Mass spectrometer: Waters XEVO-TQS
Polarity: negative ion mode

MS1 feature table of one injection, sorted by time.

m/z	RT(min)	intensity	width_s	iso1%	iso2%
291.207	5.57	6.5e6	12	-	-
291.015	5.57	5.5e6	10	-	-
135.795	5.57	4.4e6	39	-	-
135.539	5.57	3.3e6	51	-	-
227.495	5.57	3.0e6	8	-	-
172.680	5.57	2.8e6	20	-	-
291.591	5.57	2.4e6	10	-	-
339.165	5.57	1.3e6	10	-	-
316.947	5.61	2.0e6	35	-	-
281.346	5.61	1.7e6	14	-	-
281.410	5.61	1.6e6	8	-	-
291.847	5.61	1.6e6	10	-	-
293.064	5.61	1.4e6	35	-	-
136.243	5.64	4.9e6	51	-	-
169.287	5.64	4.0e6	49	-	-
316.691	5.64	2.9e6	31	-	-
270.461	5.64	2.0e6	12	-	-
173.129	5.64	1.8e6	12	-	-
215.840	5.64	1.5e6	12	-	-
280.706	5.64	1.4e6	12	-	-
254.901	5.64	1.2e6	18	-	-
126.829	5.68	2.2e6	18	-	-
190.739	5.68	1.6e6	12	-	-
316.371	5.68	1.3e6	16	-	-
287.173	5.68	9.7e5	18	-	-
61.955	5.71	6.6e6	65	-	-
135.731	5.71	5.6e6	31	-	-
136.051	5.71	4.7e6	35	-	-
135.667	5.71	3.4e6	45	-	-
305.101	5.71	2.5e6	12	-	-
304.909	5.71	1.6e6	8	-	-
173.065	5.71	1.5e6	22	-	-
304.781	5.74	2.2e6	12	-	-
218.850	5.74	1.9e6	12	-	-
305.165	5.74	1.8e6	18	-	-
316.307	5.74	1.3e6	18	-	-
258.743	5.74	1.1e6	14	-	-
294.729	5.78	1.0e7	10	-	-
295.305	5.78	9.4e6	12	-	-
295.433	5.78	9.1e6	12	-	-
294.664	5.78	8.8e6	10	-	-
295.497	5.78	7.8e6	14	-	-
294.600	5.78	5.5e6	12	-	-
135.859	5.78	5.3e6	37	-	-
135.923	5.78	4.8e6	45	-	-
295.625	5.78	4.1e6	12	-	-
296.137	5.78	3.1e6	10	-	-
294.536	5.78	2.7e6	14	-	-
295.689	5.78	2.5e6	12	-	-
296.329	5.78	2.5e6	12	-	-
296.265	5.78	2.3e6	14	-	-
269.180	5.78	2.1e6	12	-	-
296.073	5.78	2.0e6	16	-	-
228.391	5.78	2.0e6	24	-	-
305.229	5.78	1.9e6	12	-	-
304.845	5.78	1.7e6	8	-	-
310.736	5.78	1.6e6	16	-	-
268.668	5.78	1.3e6	20	-	-
127.149	5.78	1.2e6	10	-	-
61.763	5.81	7.7e6	63	-	-
62.083	5.81	7.7e6	53	-	-
61.827	5.81	7.2e6	75	-	-
61.507	5.81	4.0e6	55	-	-
317.139	5.81	4.0e6	14	-	-
295.561	5.81	3.8e6	14	-	-
268.860	5.81	3.2e6	24	-	-
317.075	5.81	2.8e6	12	-	-
316.883	5.81	2.6e6	29	-	-
316.819	5.81	2.5e6	18	-	-
296.009	5.81	2.5e6	16	-	-
295.945	5.81	2.3e6	10	-	-
295.753	5.81	2.3e6	14	-	-
296.393	5.81	1.9e6	16	-	-
127.021	5.81	1.7e6	77	-	-
126.957	5.81	1.5e6	27	-	-
327.128	5.85	4.9e6	12	-	-
61.571	5.85	4.3e6	43	-	-
327.256	5.85	4.2e6	12	-	-
62.339	5.85	4.1e6	22	-	-
327.000	5.85	3.8e6	12	-	-
327.320	5.85	3.7e6	14	-	-
327.064	5.85	3.1e6	10	-	-
316.627	5.85	2.2e6	27	-	-
147.386	5.85	2.2e6	45	-	-
219.042	5.85	2.2e6	27	-	-
316.755	5.85	2.0e6	31	-	-
326.807	5.85	2.0e6	16	-	-
227.175	5.85	2.0e6	14	-	-
62.147	5.88	6.2e6	80	-	-
327.512	5.88	3.1e6	14	-	-
269.116	5.88	2.1e6	35	-	-
316.563	5.88	1.8e6	12	-	-
228.903	5.88	1.8e6	14	-	-
283.011	5.91	6.3e6	12	-	-
283.331	5.91	5.7e6	14	-	-
61.699	5.91	5.4e6	116	-	-
283.139	5.91	5.4e6	10	-	-
283.203	5.91	5.4e6	16	-	-
283.267	5.91	4.9e6	14	-	-
283.459	5.91	4.7e6	8	-	-
135.987	5.91	4.5e6	31	-	-
282.883	5.91	4.0e6	14	-	-
226.662	5.91	3.7e6	33	-	-
136.179	5.91	3.0e6	51	-	-
226.406	5.91	2.7e6	12	-	-
283.523	5.91	2.1e6	20	-	-
226.470	5.91	1.8e6	24	-	-
228.711	5.91	1.7e6	24	-	-
283.395	5.95	4.7e6	16	-	-
283.075	5.95	4.5e6	14	-	-
168.518	5.95	4.2e6	37	-	-
282.755	5.95	3.9e6	10	-	-
247.601	5.95	3.9e6	29	-	-
62.019	5.98	6.6e6	71	-	-
282.819	5.98	3.9e6	12	-	-
224.485	5.98	3.6e6	39	-	-
213.151	5.98	2.8e6	33	-	-
224.293	5.98	2.8e6	22	-	-
135.474	5.98	2.7e6	47	-	-
309.135	6.02	9.9e6	14	-	-
309.071	6.02	7.8e6	16	-	-
181.133	6.02	3.8e6	39	-	-
226.726	6.02	3.8e6	18	-	-
212.703	6.02	3.2e6	18	-	-
226.790	6.02	2.6e6	27	-	-
309.007	6.05	1.0e7	12	-	-
308.751	6.05	7.7e6	12	-	-
61.891	6.05	7.0e6	80	-	-
168.966	6.05	6.6e6	45	-	-
308.815	6.05	6.4e6	14	-	-
308.687	6.05	6.1e6	20	-	-
168.774	6.05	6.1e6	37	-	-
309.327	6.05	6.1e6	14	-	-
61.635	6.05	5.6e6	80	-	-
136.115	6.05	3.9e6	53	-	-
212.895	6.05	3.3e6	18	-	-
223.717	6.05	3.2e6	18	-	-
223.909	6.05	2.6e6	18	-	-
212.575	6.05	2.5e6	18	-	-
227.110	6.05	2.3e6	27	-	-
254.837	6.05	2.1e6	10	-	-
309.263	6.08	9.9e6	12	-	-
308.879	6.08	9.7e6	12	-	-
308.943	6.08	8.1e6	16	-	-
309.199	6.08	7.7e6	20	-	-
309.391	6.08	7.4e6	14	-	-
62.211	6.08	6.6e6	43	-	-
169.158	6.08	6.6e6	22	-	-
168.838	6.08	5.5e6	43	-	-
309.455	6.08	5.1e6	20	-	-
309.584	6.08	4.5e6	16	-	-
212.831	6.08	4.2e6	16	-	-
278.977	6.08	3.7e6	20	-	-
247.857	6.08	3.4e6	18	-	-
213.023	6.08	3.3e6	18	-	-
248.049	6.08	2.8e6	27	-	-
248.177	6.08	2.4e6	20	-	-
299.659	6.12	8.6e6	10	-	-
169.094	6.12	7.8e6	29	-	-
168.646	6.12	7.1e6	39	-	-
169.030	6.12	6.7e6	53	-	-
169.222	6.12	6.5e6	24	-	-
168.710	6.12	6.1e6	43	-	-
168.582	6.12	5.0e6	41	-	-
169.351	6.12	4.6e6	24	-	-
308.623	6.12	4.5e6	18	-	-
296.457	6.12	4.3e6	10	-	-
137.268	6.12	3.3e6	24	-	-
183.118	6.12	3.3e6	16	-	-
223.653	6.12	3.3e6	18	-	-
212.767	6.12	3.0e6	27	-	-
223.525	6.12	3.0e6	14	-	-
212.959	6.12	3.0e6	18	-	-
223.589	6.12	2.6e6	18	-	-
236.908	6.15	8.3e6	10	-	-
235.243	6.15	6.3e6	8	-	-
136.499	6.15	6.2e6	35	-	-
231.209	6.15	5.4e6	14	-	-
133.297	6.15	4.9e6	29	-	-
236.267	6.15	4.7e6	8	-	-
237.164	6.15	3.4e6	8	-	-
279.041	6.15	3.1e6	10	-	-
233.322	6.15	2.8e6	10	-	-
247.409	6.15	2.2e6	10	-	-
247.345	6.15	2.1e6	27	-	-
427.202	6.19	7.3e6	8	-	-
136.371	6.19	7.1e6	29	-	-
224.741	6.19	4.5e6	37	-	-
224.549	6.19	3.8e6	39	-	-
226.918	6.19	3.5e6	35	-	-
253.812	6.19	3.3e6	16	-	-
225.125	6.19	3.0e6	29	-	-
278.465	6.19	2.9e6	16	-	-
159.297	6.19	2.9e6	10	-	-
247.473	6.19	2.7e6	29	-	-
257.334	6.19	2.5e6	16	-	-
147.322	6.22	7.6e6	12	-	-
276.544	6.22	7.0e6	10	-	-
276.928	6.22	7.0e6	12	-	-
276.608	6.22	6.0e6	10	-	-
